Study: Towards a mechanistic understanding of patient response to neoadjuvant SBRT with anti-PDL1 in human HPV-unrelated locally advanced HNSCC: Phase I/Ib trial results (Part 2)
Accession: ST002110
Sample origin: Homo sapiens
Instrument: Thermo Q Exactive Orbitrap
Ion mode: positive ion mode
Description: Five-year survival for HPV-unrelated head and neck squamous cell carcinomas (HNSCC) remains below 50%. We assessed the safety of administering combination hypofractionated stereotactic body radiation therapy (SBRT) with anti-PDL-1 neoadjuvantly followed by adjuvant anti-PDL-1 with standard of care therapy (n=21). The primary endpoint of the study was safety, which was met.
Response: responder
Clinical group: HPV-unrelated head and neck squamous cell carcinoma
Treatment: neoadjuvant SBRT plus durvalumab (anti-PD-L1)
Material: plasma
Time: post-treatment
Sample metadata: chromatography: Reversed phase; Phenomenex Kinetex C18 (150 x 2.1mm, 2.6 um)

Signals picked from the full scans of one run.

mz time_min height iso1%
139.112 1.66 2.6e4 -
224.128 1.67 6.2e4 -
353.037 1.67 4.5e4 -
88.112 1.68 1.7e5 -
173.984 1.68 3.5e4 -
174.112 1.68 3.3e4 -
97.040 1.68 3.2e4 -
72.044 1.68 3.0e4 -
329.005 1.68 2.9e4 -
194.117 1.69 5.2e5 -
99.014 1.69 6.6e4 -
83.085 1.69 3.3e4 -
279.895 1.69 3.0e4 -
125.071 1.69 8.5e4 -
307.889 1.69 6.7e4 -
437.972 1.69 3.3e4 -
186.956 1.70 2.3e5 -
129.102 1.70 1.1e5 -
208.133 1.70 9.3e4 -
306.891 1.70 4.1e4 -
215.010 1.70 4.0e4 -
202.996 1.71 4.3e4 -
346.009 1.71 5.5e5 17
408.149 1.71 2.9e5 -
312.074 1.71 2.7e5 -
280.162 1.71 2.2e5 -
334.911 1.71 2.1e5 -
125.972 1.71 1.6e5 -
331.007 1.71 1.4e5 -
144.102 1.71 1.1e5 -
227.983 1.71 9.2e4 -
209.102 1.71 8.9e4 -
231.084 1.71 7.4e4 -
127.968 1.71 7.0e4 -
179.085 1.71 6.5e4 -
197.992 1.71 4.8e4 -
200.972 1.72 5.6e5 -
195.123 1.72 4.9e5 -
191.978 1.72 4.5e5 -
172.956 1.72 4.3e5 -
199.988 1.72 4.2e5 -
145.979 1.72 4.2e5 -
128.951 1.72 4.0e5 -
148.953 1.72 3.5e5 -
201.008 1.72 3.2e5 -
143.981 1.72 2.6e5 -
98.961 1.72 2.5e5 -
243.099 1.72 2.4e5 -
147.977 1.72 2.1e5 -
111.984 1.72 1.9e5 -
228.007 1.72 1.9e5 -
165.112 1.72 1.8e5 -
150.996 1.72 1.8e5 -
192.138 1.72 1.8e5 -
349.007 1.72 1.7e5 -
147.065 1.72 1.7e5 -
333.914 1.72 1.5e5 -
169.977 1.72 1.5e5 -
203.994 1.72 1.4e5 -
165.983 1.72 1.4e5 -
150.951 1.72 1.3e5 -
166.964 1.72 1.2e5 -
354.011 1.72 1.2e5 -
155.994 1.72 1.2e5 -
166.086 1.72 1.1e5 -
331.914 1.72 9.7e4 -
166.991 1.72 9.0e4 -
112.967 1.72 7.9e4 -
219.976 1.72 6.9e4 -
283.263 1.72 6.8e4 -
119.957 1.72 6.5e4 -
155.070 1.72 6.3e4 -
100.112 1.72 6.2e4 -
125.964 1.72 6.2e4 -
220.118 1.72 6.2e4 -
69.994 1.72 6.0e4 -
202.974 1.72 5.5e4 -
337.014 1.72 5.5e4 -
335.909 1.72 5.4e4 -
212.944 1.72 5.4e4 -
118.527 1.72 4.9e4 -
120.081 1.72 3.7e4 -
126.091 1.72 2.2e5 -
100.957 1.72 1.1e5 -
150.128 1.73 4.4e5 -
137.988 1.73 3.3e5 -
180.159 1.73 2.4e5 -
130.086 1.73 1.8e5 -
79.498 1.73 1.1e5 -
143.118 1.73 8.9e4 -
127.075 1.73 7.3e4 -
133.101 1.73 5.1e4 -
184.018 1.73 5.0e4 -
227.079 1.73 5.2e5 -
118.065 1.73 5.1e5 -
132.081 1.73 5.0e5 -
283.175 1.73 4.5e5 -
215.983 1.73 4.4e5 -
261.144 1.73 3.7e5 -
218.978 1.73 3.7e5 -
130.065 1.73 3.6e5 -
137.060 1.73 3.5e5 -
171.149 1.73 3.5e5 -
195.113 1.73 3.0e5 -
287.008 1.73 2.7e5 -
170.118 1.73 2.7e5 -
170.060 1.73 2.6e5 -
155.107 1.73 2.6e5 -
107.070 1.73 2.6e5 -
89.060 1.73 2.0e5 -
119.086 1.73 2.0e5 -
392.003 1.73 1.9e5 -
136.112 1.73 1.8e5 -
396.009 1.73 1.8e5 -
151.097 1.73 1.8e5 -
249.005 1.73 1.8e5 -
301.140 1.73 1.8e5 -
181.988 1.73 1.8e5 -
95.085 1.73 1.7e5 -
213.983 1.73 1.7e5 -
121.028 1.73 1.7e5 -
153.091 1.73 1.6e5 -
203.091 1.73 1.5e5 -
114.017 1.73 1.5e5 -
224.011 1.73 1.4e5 -
167.107 1.73 1.4e5 -
69.045 1.73 1.3e5 -
116.524 1.73 1.2e5 -
197.081 1.73 1.1e5 -
149.988 1.73 1.0e5 -
324.216 1.73 9.7e4 -
224.988 1.73 9.3e4 -
166.999 1.73 8.0e4 -
201.976 1.73 7.8e4 -
120.026 1.73 6.9e4 -
109.101 1.73 6.5e4 -
151.075 1.74 5.1e5 -
215.091 1.74 5.1e5 -
314.180 1.74 4.9e5 -
349.042 1.74 4.5e5 -
283.014 1.74 4.3e5 -
217.107 1.74 2.9e5 -
283.037 1.74 2.5e5 -
167.070 1.74 2.5e5 -
81.053 1.74 2.2e5 -
201.073 1.74 2.2e5 -
179.070 1.74 1.9e5 -
278.035 1.74 1.9e5 -
191.029 1.74 1.8e5 -
115.075 1.74 1.6e5 -
395.011 1.74 1.6e5 -
152.995 1.74 1.6e5 -
259.014 1.74 1.5e5 -
179.091 1.74 1.4e5 -
327.201 1.74 1.4e5 -
139.039 1.74 1.3e5 -
241.014 1.74 1.2e5 -
164.092 1.74 1.2e5 -
248.004 1.74 1.2e5 -
226.038 1.74 1.1e5 -
133.086 1.74 1.1e5 -
169.122 1.74 1.1e5 -
81.070 1.74 7.0e4 -
358.207 1.74 5.7e5 -
202.107 1.74 4.1e5 -
505.906 1.74 4.1e5 -
372.186 1.74 3.7e5 -
158.118 1.74 3.5e5 -
328.160 1.74 3.2e5 -
179.128 1.74 2.9e5 -
152.071 1.74 2.6e5 -
134.060 1.74 1.4e5 -
143.107 1.74 1.4e5 -
112.518 1.74 1.3e5 -
190.050 1.74 9.1e4 -
132.035 1.74 8.7e4 -
234.133 1.74 8.5e4 -
151.112 1.74 8.1e4 -
142.984 1.74 7.2e4 -
290.175 1.75 4.1e5 -
402.233 1.75 3.8e5 -
432.186 1.75 3.2e5 -
112.520 1.75 2.6e5 -
178.991 1.75 2.5e5 -
416.212 1.75 2.2e5 -
251.052 1.75 2.0e5 -
201.110 1.75 1.6e5 -
160.983 1.75 1.4e5 -
226.165 1.75 1.1e5 -
143.070 1.75 1.0e5 -
156.102 1.75 9.0e4 -
183.102 1.75 7.9e4 -
79.042 1.76 5.8e5 -
223.117 1.76 5.2e5 -
130.159 1.76 3.3e5 -
217.979 1.76 2.3e5 -
242.034 1.76 2.1e5 -
138.995 1.76 1.6e5 -
158.991 1.76 1.6e5 -
124.956 1.76 1.5e5 -
